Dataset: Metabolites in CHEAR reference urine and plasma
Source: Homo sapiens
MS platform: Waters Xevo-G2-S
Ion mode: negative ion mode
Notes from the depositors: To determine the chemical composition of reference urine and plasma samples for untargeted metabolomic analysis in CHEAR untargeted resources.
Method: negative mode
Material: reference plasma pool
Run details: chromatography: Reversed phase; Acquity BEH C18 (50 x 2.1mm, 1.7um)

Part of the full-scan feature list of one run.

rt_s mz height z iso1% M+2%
125 147.030 2.2e4 - - -
125 384.994 2.0e4 - - -
125 577.024 2.0e4 - - -
125 597.020 2.0e4 - - -
125 427.009 1.9e4 - - -
125 641.021 1.8e4 - - -
125 433.006 1.8e4 - - -
125 346.998 1.8e4 - - -
125 493.004 1.7e4 - - -
125 379.007 1.7e4 - - -
125 431.021 1.6e4 - - -
125 621.022 1.6e4 - - -
125 352.989 1.6e4 - - -
125 535.005 1.6e4 - - -
125 593.021 1.5e4 - - -
125 659.021 1.5e4 - - -
125 247.000 1.5e4 - - -
126 431.011 3.0e4 - - -
126 399.006 3.0e4 - - -
126 449.005 2.9e4 - - -
126 367.000 2.6e4 - - -
126 531.011 2.6e4 - - -
126 334.998 2.5e4 - - -
126 475.011 2.2e4 - - -
126 302.990 2.1e4 - - -
126 465.010 2.1e4 - - -
126 360.996 2.1e4 - - -
126 332.998 2.0e4 - - -
126 317.012 1.9e4 - - -
126 575.021 1.6e4 - - -
126 595.030 1.6e4 - - -
126 402.997 1.6e4 - - -
126 721.032 1.5e4 - - -
126 365.009 1.5e4 - - -
126 437.011 1.5e4 - - -
126 489.000 1.5e4 - - -
126 667.015 1.5e4 - - -
126 461.011 1.5e4 - - -
126 527.036 1.5e4 - - -
127 843.555 5.0e4 1 56 -
127 845.571 2.5e4 - - -
127 512.268 2.3e4 - - -
127 847.583 2.2e4 - - -
127 356.997 2.1e4 - - -
127 820.567 2.1e4 - - -
127 631.013 1.7e4 - - -
127 320.996 1.7e4 - - -
127 371.000 1.7e4 - - -
127 423.012 1.7e4 - - -
127 481.019 1.6e4 - - -
127 569.012 1.6e4 - - -
127 345.004 1.5e4 - - -
128 871.586 2.8e4 - - -
128 855.597 2.2e4 - - -
129 827.567 5.1e4 - - -
129 851.572 1.8e4 - - -
130 129.019 1.9e5 - - -
130 173.009 1.5e5 - - -
130 85.029 8.7e4 - - -
130 111.009 4.6e4 - - -
130 852.577 2.4e4 - - -
132 826.563 9.5e4 - - -
132 133.014 6.6e4 - - -
132 828.576 6.2e4 1 39 -
132 830.592 4.6e4 1 43 -
132 115.003 1.8e4 - - -
133 802.563 2.6e5 1 49 -
133 742.542 2.7e4 1 41 -
133 363.000 1.6e4 - - -
134 423.002 1.8e4 - - -
134 663.024 1.5e4 - - -
135 846.585 2.9e4 - - -
135 422.995 1.7e4 - - -
135 487.011 1.7e4 - - -
136 818.558 5.4e4 1 72 -
136 842.570 2.2e4 1 53 -
136 338.996 1.9e4 - - -
136 467.004 1.9e4 - - -
136 332.999 1.8e4 - - -
136 451.000 1.8e4 - - -
136 537.006 1.6e4 - - -
136 452.999 1.5e4 - - -
137 528.264 6.5e4 1 28 -
137 457.236 3.8e4 1 29 -
137 185.057 3.0e4 - - -
137 417.005 1.7e4 - - -
137 481.238 1.7e4 - - -
137 300.992 1.7e4 - - -
137 352.989 1.6e4 - - -
137 259.001 1.6e4 - - -
138 433.236 6.3e4 1 19 -
138 254.983 5.3e4 - - -
138 96.960 3.5e4 - - -
138 195.052 3.2e4 - - -
138 435.251 2.0e4 - - -
138 444.998 1.5e4 - - -
139 395.003 1.5e4 - - -
140 222.765 5.0e4 - - -
140 224.763 3.8e4 - - -
141 375.605 1.9e5 - - -
